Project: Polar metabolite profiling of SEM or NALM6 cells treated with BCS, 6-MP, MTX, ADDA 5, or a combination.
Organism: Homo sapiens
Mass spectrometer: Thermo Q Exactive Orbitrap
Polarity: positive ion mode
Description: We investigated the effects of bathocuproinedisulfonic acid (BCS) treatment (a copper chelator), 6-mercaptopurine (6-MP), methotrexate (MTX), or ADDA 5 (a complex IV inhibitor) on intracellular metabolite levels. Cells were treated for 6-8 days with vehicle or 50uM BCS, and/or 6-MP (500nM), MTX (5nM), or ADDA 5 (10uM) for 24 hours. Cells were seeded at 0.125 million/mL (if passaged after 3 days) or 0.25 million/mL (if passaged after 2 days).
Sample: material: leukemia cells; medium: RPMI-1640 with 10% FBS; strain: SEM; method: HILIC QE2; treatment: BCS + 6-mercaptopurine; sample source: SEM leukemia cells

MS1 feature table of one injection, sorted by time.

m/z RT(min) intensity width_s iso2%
159.088 0.74 2.1e5 21 -
153.066 0.74 2.0e5 39 -
158.129 0.74 2.0e5 39 -
243.109 0.74 2.0e5 23 -
237.098 0.74 2.0e5 13 -
194.093 0.74 2.0e5 10 -
221.114 0.74 1.9e5 41 -
261.109 0.74 1.9e5 21 -
170.129 0.74 1.9e5 51 -
246.134 0.74 1.9e5 44 -
215.114 0.74 1.9e5 10 -
72.044 0.74 1.8e5 50 -
169.097 0.74 1.8e5 15 -
219.099 0.74 1.8e5 24 -
279.119 0.74 1.8e5 13 -
98.060 0.74 1.8e5 30 -
128.071 0.74 1.8e5 19 -
118.061 0.74 1.7e5 22 -
105.066 0.74 1.7e5 23 -
161.092 0.74 1.7e5 13 -
289.140 0.74 1.7e5 12 -
210.087 0.74 1.7e5 24 -
242.124 0.74 1.7e5 24 -
147.076 0.74 1.6e5 12 -
125.107 0.74 1.6e5 7 -
251.114 0.74 1.6e5 12 -
213.135 0.74 1.6e5 29 -
237.109 0.74 1.6e5 13 -
263.161 0.74 1.6e5 21 -
152.093 0.74 1.5e5 12 -
128.045 0.74 1.5e5 24 -
255.108 0.74 1.5e5 9 -
256.140 0.74 1.5e5 10 -
264.109 0.74 1.5e5 66 -
253.140 0.74 1.5e5 18 -
240.145 0.74 1.5e5 12 -
264.145 0.74 1.5e5 19 -
163.061 0.74 1.4e5 47 -
183.076 0.74 1.4e5 13 -
281.135 0.74 1.4e5 10 -
226.093 0.74 1.4e5 7 -
275.125 0.74 1.4e5 10 -
89.035 0.74 1.3e5 13 -
267.120 0.74 1.3e5 6 -
140.045 0.74 1.3e5 16 -
129.077 0.74 1.3e5 9 -
268.104 0.74 1.3e5 7 -
167.056 0.74 1.3e5 13 -
292.151 0.74 1.2e5 21 -
91.050 0.77 2.1e5 19 -
158.056 0.77 1.6e5 15 -
88.051 0.77 1.6e5 13 -
228.109 0.77 1.4e5 10 -
123.041 0.79 2.0e5 18 -
256.130 0.79 1.4e5 10 -
181.145 0.79 1.4e5 47 -
104.090 0.84 1.5e5 25 -
214.090 0.84 1.2e5 8 -
721.505 0.87 3.7e5 8 -
162.085 0.87 1.7e5 22 -
284.294 0.87 1.2e5 6 -
115.050 0.89 1.3e6 8 -
119.082 0.89 1.3e6 8 -
76.039 0.89 1.3e6 8 -
99.079 0.89 1.3e6 8 -
82.053 0.89 1.1e6 8 -
100.087 0.89 1.1e6 6 -
115.087 0.89 1.1e6 9 -
99.092 0.89 6.1e5 25 -
99.068 0.89 5.2e5 12 -
97.063 0.89 5.0e5 11 -
237.196 0.89 4.6e5 11 -
253.104 0.89 4.5e5 9 -
90.055 0.89 3.0e5 11 -
350.156 0.89 1.4e5 11 -
163.112 0.89 1.2e5 21 -
154.080 0.92 1.8e5 51 -
112.063 0.92 1.4e5 18 -
215.104 0.94 1.6e5 68 -
159.067 0.94 1.5e5 63 -
237.164 0.94 1.4e5 21 -
241.119 0.94 1.4e5 30 -
160.108 0.97 2.2e5 9 -
194.092 0.97 1.8e5 20 -
143.118 0.97 1.3e5 23 -
104.071 0.99 2.4e5 55 -
192.138 0.99 1.8e5 33 -
120.066 1.02 6.5e5 12 -
100.112 1.02 5.2e5 11 -
244.190 1.02 4.1e5 9 -
461.358 1.02 1.8e5 20 -
444.379 1.02 1.6e5 14 -
234.077 1.02 1.2e5 20 -
102.128 1.04 1.9e5 11 -
249.146 1.07 5.2e5 9 -
235.130 1.07 4.2e5 27 -
245.151 1.07 3.6e5 14 -
235.166 1.07 2.3e5 23 -
275.161 1.07 2.0e5 29 -
164.118 1.07 2.0e5 68 -
